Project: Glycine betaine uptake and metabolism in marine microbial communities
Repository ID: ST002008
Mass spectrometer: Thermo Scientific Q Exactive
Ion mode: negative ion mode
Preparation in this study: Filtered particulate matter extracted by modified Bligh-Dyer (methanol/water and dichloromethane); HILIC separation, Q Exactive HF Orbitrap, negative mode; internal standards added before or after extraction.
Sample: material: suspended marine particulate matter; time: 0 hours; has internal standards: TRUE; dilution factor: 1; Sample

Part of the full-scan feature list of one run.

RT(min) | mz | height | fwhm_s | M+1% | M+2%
0.34 | 227.201 | 1.4e5 | 35 | - | -
0.36 | 157.015 | 6.9e5 | 278 | - | -
0.36 | 239.140 | 1.2e5 | 29 | - | -
0.37 | 92.049 | 2.0e5 | 22 | - | -
0.37 | 188.939 | 1.1e5 | 8 | - | -
0.40 | 61.004 | 2.4e5 | 12 | - | -
0.40 | 109.051 | 2.1e5 | 14 | - | -
0.40 | 146.024 | 1.1e5 | 10 | - | -
0.42 | 227.926 | 2.1e5 | 6 | - | -
0.42 | 60.974 | 1.8e5 | 11 | - | -
0.43 | 138.909 | 1.8e5 | 36 | - | -
0.43 | 311.168 | 1.4e5 | 8 | - | -
0.43 | 115.039 | 1.1e5 | 7 | - | -
0.45 | 154.086 | 1.7e5 | 10 | - | -
0.48 | 157.051 | 9.0e5 | 4 | - | -
0.48 | 90.008 | 6.7e5 | 8 | - | -
0.48 | 189.077 | 4.1e5 | 9 | - | -
0.48 | 213.089 | 2.9e5 | 19 | - | -
0.48 | 156.056 | 2.2e5 | 8 | - | -
0.48 | 69.008 | 2.1e5 | 12 | - | -
0.48 | 94.029 | 1.6e5 | 7 | - | -
0.48 | 150.030 | 1.3e5 | 9 | - | -
0.48 | 101.034 | 9.3e4 | 7 | - | -
0.50 | 195.905 | 1.2e5 | 35 | - | -
0.50 | 239.113 | 1.1e5 | 14 | - | -
0.50 | 112.984 | 8.1e4 | 7 | - | -
0.51 | 76.987 | 3.7e5 | 6 | - | -
0.51 | 336.327 | 1.2e5 | 14 | - | -
0.53 | 61.017 | 4.7e5 | 11 | - | -
0.53 | 117.091 | 1.4e5 | 9 | - | -
0.54 | 93.008 | 5.1e5 | 8 | - | -
0.54 | 61.009 | 1.5e5 | 8 | - | -
0.54 | 166.061 | 1.3e5 | 9 | - | -
0.58 | 71.013 | 1.6e5 | 7 | - | -
0.58 | 95.979 | 1.5e5 | 19 | - | -
0.59 | 194.905 | 6.1e5 | 59 | - | -
0.59 | 146.024 | 1.2e5 | 8 | - | -
0.59 | 188.939 | 1.0e5 | 8 | - | -
0.61 | 102.055 | 1.5e5 | 14 | - | -
0.61 | 162.959 | 1.3e5 | 8 | - | -
0.62 | 100.039 | 4.1e5 | 38 | - | -
0.62 | 61.027 | 3.4e5 | 36 | - | -
0.64 | 148.051 | 9.5e5 | 5 | - | -
0.64 | 163.062 | 9.3e5 | 4 | - | -
0.64 | 136.050 | 9.3e5 | 4 | - | -
0.64 | 133.051 | 8.9e5 | 4 | - | -
0.64 | 157.051 | 7.4e5 | 5 | - | -
0.64 | 111.055 | 7.2e5 | 4 | - | -
0.64 | 159.067 | 6.8e5 | 5 | - | -
0.64 | 122.035 | 6.8e5 | 8 | - | -
0.64 | 177.077 | 6.7e5 | 5 | - | -
0.64 | 118.040 | 6.5e5 | 4 | - | -
0.64 | 162.066 | 5.1e5 | 11 | - | -
0.64 | 175.062 | 4.8e5 | 6 | - | -
0.64 | 173.082 | 4.8e5 | 5 | - | -
0.64 | 123.066 | 4.3e5 | 6 | - | -
0.64 | 135.066 | 3.9e5 | 10 | - | -
0.64 | 108.055 | 3.7e5 | 5 | - | -
0.64 | 161.082 | 3.6e5 | 3 | - | -
0.64 | 174.078 | 3.1e5 | 3 | - | -
0.64 | 161.046 | 2.4e5 | 5 | - | -
0.64 | 158.046 | 2.4e5 | 9 | - | -
0.64 | 84.019 | 2.4e5 | 5 | - | -
0.64 | 160.051 | 2.4e5 | 24 | - | -
0.64 | 135.055 | 2.3e5 | 8 | - | -
0.64 | 183.067 | 2.2e5 | 8 | - | -
0.64 | 60.978 | 1.9e5 | 17 | - | -
0.64 | 128.034 | 1.6e5 | 33 | - | -
0.64 | 166.061 | 1.3e5 | 8 | - | -
0.64 | 113.034 | 1.3e5 | 18 | - | -
0.64 | 218.104 | 1.1e5 | 8 | - | -
0.64 | 142.040 | 1.1e5 | 9 | - | -
0.67 | 60.979 | 2.1e5 | 8 | - | -
0.67 | 128.009 | 1.4e5 | 8 | - | -
0.69 | 60.869 | 6.0e5 | 14 | - | -
0.69 | 167.057 | 9.3e4 | 9 | - | -
0.70 | 227.913 | 2.0e5 | 13 | - | -
0.70 | 230.104 | 1.7e5 | 9 | - | -
0.72 | 90.008 | 5.7e5 | 8 | - | -
0.72 | 144.056 | 3.7e5 | 15 | - | -
0.72 | 89.013 | 2.8e5 | 8 | - | -
0.72 | 133.040 | 2.2e5 | 9 | - | -
0.72 | 115.039 | 1.3e5 | 9 | - | -
0.73 | 131.035 | 9.2e5 | 6 | - | -
0.73 | 105.045 | 9.1e5 | 7 | - | -
0.73 | 176.082 | 1.5e5 | 8 | - | -
0.75 | 136.050 | 1.0e6 | 6 | - | -
0.75 | 186.078 | 9.7e5 | 5 | - | -
0.75 | 134.035 | 8.3e5 | 6 | - | -
0.75 | 124.050 | 6.3e5 | 5 | - | -
0.75 | 107.024 | 5.6e5 | 6 | - | -
0.75 | 108.019 | 4.5e5 | 7 | - | -
0.75 | 187.062 | 3.4e5 | 5 | - | -
0.75 | 225.089 | 3.0e5 | 5 | - | -
0.75 | 216.089 | 2.9e5 | 6 | - | -
0.75 | 160.062 | 2.7e5 | 4 | - | -
0.75 | 125.034 | 2.6e5 | 50 | - | -
0.75 | 188.093 | 2.3e5 | 10 | - | -
0.75 | 191.093 | 2.2e5 | 9 | - | -
0.75 | 164.082 | 2.1e5 | 10 | - | -
0.75 | 107.037 | 2.0e5 | 20 | - | -
0.75 | 203.093 | 1.7e5 | 30 | - | -
0.76 | 284.268 | 3.5e5 | 157 | - | -
0.76 | 80.916 | 1.2e5 | 9 | - | -
0.81 | 227.908 | 1.9e5 | 7 | - | -
0.81 | 60.974 | 1.6e5 | 20 | - | -
0.81 | 141.000 | 1.3e5 | 19 | - | -
0.83 | 63.999 | 1.7e5 | 12 | - | -
0.83 | 239.140 | 1.3e5 | 16 | - | -
0.84 | 118.040 | 6.3e5 | 4 | - | -
0.84 | 188.939 | 1.2e5 | 12 | - | -
0.86 | 60.869 | 5.8e5 | 10 | - | -
0.86 | 61.027 | 2.6e5 | 25 | - | -
0.86 | 178.902 | 1.5e5 | 33 | - | -
0.86 | 128.009 | 1.2e5 | 8 | - | -
0.86 | 122.966 | 1.2e5 | 5 | - | -
0.87 | 61.017 | 6.8e5 | 13 | - | -
0.87 | 138.019 | 1.4e5 | 64 | - | -
0.89 | 227.903 | 2.3e5 | 13 | - | -
0.89 | 80.010 | 1.7e5 | 40 | - | -
0.89 | 281.248 | 1.0e5 | 13 | - | -
0.91 | 60.967 | 1.0e6 | 10 | - | -
0.91 | 119.060 | 3.3e5 | 12 | - | -
0.91 | 210.078 | 3.1e5 | 9 | - | -
0.92 | 136.051 | 1.0e6 | 6 | - | -
0.92 | 121.051 | 1.0e6 | 6 | - | -
0.92 | 163.062 | 9.8e5 | 6 | - | -
0.92 | 68.013 | 9.5e5 | 5 | - | -
0.92 | 81.045 | 9.2e5 | 10 | - | -
0.92 | 105.045 | 8.9e5 | 7 | - | -
0.92 | 133.051 | 8.0e5 | 9 | - | -
0.92 | 148.051 | 7.9e5 | 6 | - | -
0.92 | 111.055 | 7.7e5 | 5 | - | -
0.92 | 82.029 | 7.4e5 | 6 | - | -
0.92 | 123.055 | 7.3e5 | 6 | - | -
0.92 | 159.067 | 7.2e5 | 10 | - | -
0.92 | 147.067 | 6.9e5 | 6 | - | -
0.92 | 124.050 | 6.6e5 | 6 | - | -
0.92 | 138.066 | 6.0e5 | 6 | - | -
0.92 | 150.066 | 5.8e5 | 6 | - | -
0.92 | 110.035 | 5.5e5 | 6 | - | -
0.92 | 95.024 | 5.1e5 | 9 | - | -
0.92 | 122.035 | 5.1e5 | 12 | - | -
0.92 | 177.077 | 4.8e5 | 9 | - | -
0.92 | 162.066 | 4.7e5 | 8 | - | -
0.92 | 173.082 | 4.4e5 | 8 | - | -
0.92 | 198.078 | 4.3e5 | 6 | - | -
0.92 | 67.029 | 3.9e5 | 4 | - | -
0.92 | 108.019 | 3.7e5 | 17 | - | -
0.92 | 202.073 | 3.5e5 | 6 | - | -
0.92 | 123.066 | 3.2e5 | 8 | - | -
0.92 | 116.024 | 3.0e5 | 7 | - | -
0.92 | 190.073 | 2.6e5 | 20 | - | -
0.92 | 135.055 | 2.3e5 | 19 | - | -
0.92 | 185.082 | 2.2e5 | 11 | - | -
0.92 | 201.077 | 1.8e5 | 20 | - | -
0.92 | 227.899 | 1.8e5 | 4 | - | -
0.92 | 160.062 | 1.6e5 | 8 | - | -
0.92 | 148.062 | 1.5e5 | 4 | - | -
0.92 | 122.071 | 1.4e5 | 4 | - | -
0.92 | 138.909 | 1.2e5 | 13 | - | -
0.92 | 230.104 | 1.2e5 | 4 | - | -
0.92 | 152.046 | 9.4e4 | 7 | - | -
0.94 | 134.071 | 4.2e5 | 5 | - | -
0.94 | 174.078 | 2.6e5 | 11 | - | -
0.94 | 188.057 | 2.0e5 | 4 | - | -
0.94 | 161.046 | 1.8e5 | 16 | - | -
0.94 | 204.089 | 1.6e5 | 8 | - | -
0.94 | 199.073 | 1.5e5 | 6 | - | -
0.94 | 112.984 | 1.1e5 | 7 | - | -
0.95 | 130.040 | 9.4e5 | 6 | - | -
0.95 | 171.067 | 9.0e5 | 7 | - | -
0.95 | 186.078 | 7.0e5 | 7 | - | -
0.95 | 157.051 | 7.0e5 | 8 | - | -
0.95 | 118.040 | 6.6e5 | 7 | - | -
0.95 | 200.094 | 3.3e5 | 9 | - | -
0.95 | 187.062 | 2.7e5 | 10 | - | -
0.95 | 183.067 | 2.4e5 | 9 | - | -
0.95 | 133.040 | 2.0e5 | 10 | - | -
0.95 | 188.093 | 2.0e5 | 20 | - | -
0.95 | 156.056 | 1.9e5 | 6 | - | -
0.95 | 146.035 | 1.9e5 | 23 | - | -
0.95 | 164.046 | 1.3e5 | 17 | - | -
0.95 | 151.062 | 1.2e5 | 10 | - | -
0.95 | 166.061 | 1.1e5 | 7 | - | -
0.97 | 90.009 | 5.1e5 | 8 | - | -
0.97 | 172.062 | 4.4e5 | 8 | - | -
0.97 | 213.089 | 3.9e5 | 11 | - | -
0.97 | 216.089 | 3.0e5 | 7 | - | -
0.97 | 142.040 | 2.3e5 | 6 | - | -
0.97 | 225.089 | 2.3e5 | 10 | - | -
0.97 | 158.046 | 2.1e5 | 13 | - | -
0.97 | 133.059 | 1.7e5 | 6 | - | -
0.97 | 227.105 | 1.7e5 | 8 | - | -
0.97 | 211.073 | 1.4e5 | 6 | - | -
0.97 | 147.030 | 1.2e5 | 5 | - | -
0.97 | 167.057 | 1.1e5 | 6 | - | -
0.98 | 122.966 | 1.3e5 | 10 | - | -
1.01 | 560.875 | 2.0e5 | 22 | - | -
1.01 | 89.023 | 1.3e5 | 8 | - | -
1.03 | 66.008 | 6.1e5 | 13 | - | -
1.03 | 76.987 | 5.1e5 | 8 | - | -
1.03 | 69.008 | 4.6e5 | 12 | - | -
1.03 | 61.036 | 3.3e5 | 97 | - | -
1.03 | 94.029 | 1.4e5 | 8 | - | -
1.06 | 60.979 | 2.2e5 | 8 | - | -
1.06 | 60.869 | 2.0e5 | 7 | - | -
1.08 | 104.024 | 2.1e5 | 17 | - | -
1.08 | 311.169 | 1.7e5 | 43 | - | -
1.08 | 115.039 | 1.4e5 | 7 | - | -
1.09 | 227.898 | 1.9e5 | 6 | - | -
1.12 | 163.062 | 9.3e5 | 4 | - | -
1.12 | 60.869 | 8.1e5 | 10 | - | -
1.12 | 61.114 | 8.1e5 | 11 | - | -
1.12 | 123.066 | 3.9e5 | 3 | - | -
1.12 | 109.051 | 2.0e5 | 16 | - | -
1.17 | 61.017 | 9.7e5 | 7 | - | -
1.17 | 227.893 | 2.2e5 | 17 | - | -
1.17 | 84.019 | 1.6e5 | 6 | - | -
1.17 | 133.059 | 1.6e5 | 8 | - | -
1.17 | 107.037 | 1.6e5 | 15 | - | -
1.19 | 281.249 | 1.2e5 | 10 | - | -
1.20 | 60.979 | 2.6e5 | 22 | - | -
1.22 | 61.037 | 1.7e5 | 31 | - | -
1.22 | 102.055 | 1.5e5 | 11 | - | -
1.23 | 87.007 | 1.8e5 | 41 | - | -
1.25 | 61.027 | 2.9e5 | 23 | - | -
1.25 | 60.974 | 1.3e5 | 9 | - | -
1.25 | 325.184 | 1.2e5 | 21 | - | -
1.26 | 94.028 | 1.2e5 | 9 | - | -
1.28 | 130.040 | 1.0e6 | 5 | - | -
1.28 | 90.008 | 3.7e5 | 5 | - | -
1.28 | 135.055 | 1.9e5 | 8 | - | -
1.28 | 96.008 | 1.4e5 | 7 | - | -
1.28 | 191.093 | 1.1e5 | 7 | - | -
1.30 | 122.966 | 1.5e5 | 8 | - | -
1.31 | 93.008 | 3.3e5 | 6 | - | -
1.34 | 227.201 | 1.7e5 | 9 | - | -
1.34 | 100.003 | 1.2e5 | 27 | - | -
1.36 | 61.115 | 7.5e5 | 5 | - | -
1.36 | 60.869 | 7.3e5 | 6 | - | -
1.36 | 61.027 | 3.3e5 | 7 | - | -
1.36 | 80.916 | 1.4e5 | 17 | - | -
1.36 | 243.100 | 8.7e4 | 6 | - | -
1.37 | 111.055 | 4.7e5 | 4 | - | -
1.37 | 117.018 | 1.9e5 | 32 | - | -
1.41 | 61.005 | 2.5e5 | 33 | - | -
1.41 | 227.888 | 2.1e5 | 29 | - | -
1.41 | 102.055 | 1.5e5 | 13 | - | -
1.41 | 128.034 | 1.1e5 | 21 | - | -
1.42 | 210.059 | 4.6e5 | 30 | - | -
1.42 | 215.074 | 3.0e5 | 26 | - | -
1.42 | 214.080 | 2.6e5 | 23 | - | -
1.42 | 60.980 | 1.8e5 | 6 | - | -
1.44 | 134.035 | 9.9e5 | 8 | - | -
1.44 | 90.009 | 8.4e5 | 5 | - | -
1.44 | 122.035 | 7.9e5 | 13 | - | -
1.44 | 173.082 | 6.0e5 | 8 | - | -
1.44 | 210.078 | 5.4e5 | 6 | - | -
1.44 | 135.066 | 4.8e5 | 9 | - | -
1.44 | 93.008 | 4.7e5 | 11 | - | -
1.44 | 213.088 | 4.7e5 | 6 | - | -
1.44 | 184.062 | 4.3e5 | 5 | - | -
1.44 | 114.018 | 4.1e5 | 9 | - | -
1.44 | 183.067 | 3.8e5 | 10 | - | -
1.44 | 119.060 | 3.6e5 | 19 | - | -
1.44 | 133.040 | 3.3e5 | 20 | - | -
1.44 | 146.035 | 3.2e5 | 11 | - | -
1.44 | 188.093 | 3.1e5 | 15 | - | -
1.44 | 160.051 | 3.0e5 | 20 | - | -
1.44 | 69.008 | 2.7e5 | 11 | - | -
1.44 | 137.035 | 2.4e5 | 15 | - | -
1.44 | 203.093 | 2.2e5 | 16 | - | -
1.44 | 151.062 | 1.9e5 | 20 | - | -
1.44 | 98.035 | 1.7e5 | 8 | - | -
1.44 | 155.035 | 1.6e5 | 8 | - | -
1.44 | 94.029 | 1.6e5 | 19 | - | -
1.44 | 167.057 | 1.4e5 | 18 | - | -
1.45 | 560.876 | 2.4e5 | 37 | - | -
1.45 | 311.169 | 1.6e5 | 10 | - | -
1.45 | 191.057 | 1.2e5 | 6 | - | -
1.48 | 80.010 | 1.5e5 | 48 | - | -
1.50 | 159.067 | 9.9e5 | 17 | - | -
1.50 | 186.078 | 9.6e5 | 6 | - | -
1.50 | 162.066 | 6.9e5 | 6 | - | -
1.50 | 172.062 | 6.2e5 | 5 | - | -
1.50 | 144.056 | 5.9e5 | 5 | - | -
1.50 | 96.055 | 5.7e5 | 6 | - | -
1.50 | 161.082 | 5.6e5 | 5 | - | -
1.50 | 189.077 | 5.3e5 | 9 | - | -
1.50 | 134.071 | 4.6e5 | 8 | - | -
1.50 | 116.024 | 4.5e5 | 8 | - | -
1.50 | 190.073 | 3.9e5 | 15 | - | -
1.50 | 89.013 | 3.8e5 | 10 | - | -
1.50 | 196.062 | 3.1e5 | 12 | - | -
1.50 | 161.046 | 3.1e5 | 11 | - | -
1.50 | 173.046 | 3.0e5 | 16 | - | -
1.50 | 158.046 | 2.9e5 | 8 | - | -
1.50 | 201.078 | 2.9e5 | 11 | - | -
1.50 | 119.024 | 2.8e5 | 10 | - | -
1.50 | 158.071 | 2.7e5 | 11 | - | -
1.50 | 204.089 | 2.7e5 | 26 | - | -
1.50 | 174.066 | 2.4e5 | 9 | - | -
1.50 | 164.082 | 2.1e5 | 22 | - | -
1.50 | 227.105 | 2.0e5 | 11 | - | -
1.50 | 201.089 | 1.9e5 | 11 | - | -
1.50 | 135.030 | 1.8e5 | 15 | - | -
1.50 | 147.030 | 1.6e5 | 11 | - | -
1.52 | 61.016 | 7.7e5 | 10 | - | -
1.53 | 136.050 | 1.0e6 | 13 | - | -
1.53 | 138.066 | 5.3e5 | 14 | - | -
1.53 | 149.046 | 5.1e5 | 10 | - | -
1.53 | 76.987 | 3.8e5 | 9 | - | -
1.53 | 165.077 | 2.8e5 | 11 | - | -
1.53 | 111.019 | 2.5e5 | 17 | - | -
1.53 | 125.034 | 2.4e5 | 11 | - | -
1.53 | 104.024 | 2.1e5 | 11 | - | -
1.53 | 107.037 | 1.6e5 | 8 | - | -
1.53 | 283.637 | 1.0e5 | 9 | - | -
1.56 | 60.967 | 8.3e5 | 10 | - | -
1.58 | 61.017 | 6.2e5 | 7 | - | -
1.58 | 146.965 | 1.3e5 | 7 | - | -
1.61 | 136.050 | 9.9e5 | 4 | - | -
1.61 | 147.067 | 9.3e5 | 10 | - | -
1.61 | 123.055 | 9.0e5 | 15 | - | -
1.61 | 150.066 | 7.9e5 | 10 | - | -
1.61 | 110.035 | 6.6e5 | 6 | - | -
1.61 | 198.078 | 5.9e5 | 5 | - | -
1.61 | 177.077 | 5.8e5 | 14 | - | -
1.61 | 175.062 | 5.7e5 | 5 | - | -
1.61 | 95.024 | 5.3e5 | 5 | - | -
1.61 | 213.089 | 3.8e5 | 6 | - | -
1.61 | 200.094 | 3.7e5 | 21 | - | -
1.61 | 202.073 | 3.5e5 | 10 | - | -
1.61 | 216.089 | 3.5e5 | 10 | - | -
1.61 | 174.078 | 3.4e5 | 10 | - | -
1.61 | 160.062 | 2.9e5 | 21 | - | -
1.61 | 156.056 | 2.4e5 | 15 | - | -
1.61 | 228.089 | 2.0e5 | 14 | - | -
1.61 | 176.082 | 1.5e5 | 15 | - | -
1.61 | 122.071 | 1.4e5 | 9 | - | -
1.62 | 60.869 | 7.7e5 | 11 | - | -
1.62 | 325.184 | 1.2e5 | 8 | - | -
1.66 | 61.991 | 1.4e5 | 10 | - | -
1.67 | 226.054 | 4.4e5 | 7 | - | -
1.67 | 317.139 | 2.5e5 | 7 | - | -
1.69 | 90.009 | 7.5e5 | 5 | - | -
1.69 | 265.148 | 1.3e5 | 6 | - | -
1.69 | 297.153 | 8.6e4 | 9 | - | -
1.70 | 122.966 | 1.5e5 | 22 | - | -
1.70 | 137.939 | 1.2e5 | 27 | - | -
1.70 | 96.976 | 1.1e5 | 8 | - | -
1.73 | 167.057 | 1.2e5 | 15 | - | -
1.75 | 61.027 | 2.9e5 | 26 | - | -
1.75 | 227.881 | 2.1e5 | 18 | - | -
1.75 | 61.008 | 1.4e5 | 10 | - | -
1.75 | 127.050 | 1.3e5 | 16 | - | -
1.76 | 95.979 | 2.1e5 | 76 | - | -
1.76 | 188.939 | 1.4e5 | 24 | - | -
1.76 | 239.129 | 1.1e5 | 6 | - | -
1.78 | 118.040 | 1.0e6 | 5 | - | -
1.78 | 110.035 | 1.0e6 | 4 | - | -
1.78 | 81.045 | 1.0e6 | 5 | - | -
1.78 | 122.035 | 9.1e5 | 5 | - | -
1.78 | 124.050 | 8.9e5 | 4 | - | -
1.78 | 65.997 | 8.0e5 | 7 | - | -
1.78 | 173.082 | 7.5e5 | 8 | - | -
1.78 | 107.024 | 7.3e5 | 4 | - | -
1.78 | 177.077 | 7.3e5 | 8 | - | -
1.78 | 162.066 | 7.3e5 | 5 | - | -
1.78 | 138.066 | 7.1e5 | 4 | - | -
1.78 | 108.019 | 7.1e5 | 6 | - | -
1.78 | 95.024 | 7.0e5 | 4 | - | -
1.78 | 96.055 | 7.0e5 | 4 | - | -
1.78 | 99.019 | 6.8e5 | 5 | - | -
1.78 | 175.062 | 6.1e5 | 5 | - | -
1.78 | 135.066 | 6.0e5 | 4 | - | -
1.78 | 144.056 | 6.0e5 | 5 | - | -
1.78 | 146.071 | 6.0e5 | 5 | - | -
1.78 | 134.071 | 5.8e5 | 4 | - | -
1.78 | 90.008 | 5.7e5 | 6 | - | -
1.78 | 189.077 | 5.6e5 | 6 | - | -
1.78 | 67.029 | 5.6e5 | 11 | - | -
1.78 | 108.055 | 5.6e5 | 6 | - | -
1.78 | 162.077 | 5.6e5 | 6 | - | -
1.78 | 97.039 | 5.5e5 | 5 | - | -
1.78 | 198.078 | 5.2e5 | 5 | - | -
1.78 | 69.008 | 5.2e5 | 6 | - | -
1.78 | 149.046 | 5.1e5 | 4 | - | -
1.78 | 93.008 | 5.1e5 | 5 | - | -
1.78 | 187.062 | 4.4e5 | 8 | - | -
1.78 | 121.040 | 4.4e5 | 5 | - | -
1.78 | 161.082 | 4.2e5 | 7 | - | -
1.78 | 160.062 | 4.2e5 | 7 | - | -
1.78 | 225.089 | 4.0e5 | 7 | - | -
1.78 | 84.019 | 4.0e5 | 6 | - | -
1.78 | 160.051 | 3.9e5 | 6 | - | -
1.78 | 161.046 | 3.6e5 | 7 | - | -
1.78 | 185.082 | 3.5e5 | 7 | - | -
1.78 | 184.062 | 3.5e5 | 7 | - | -
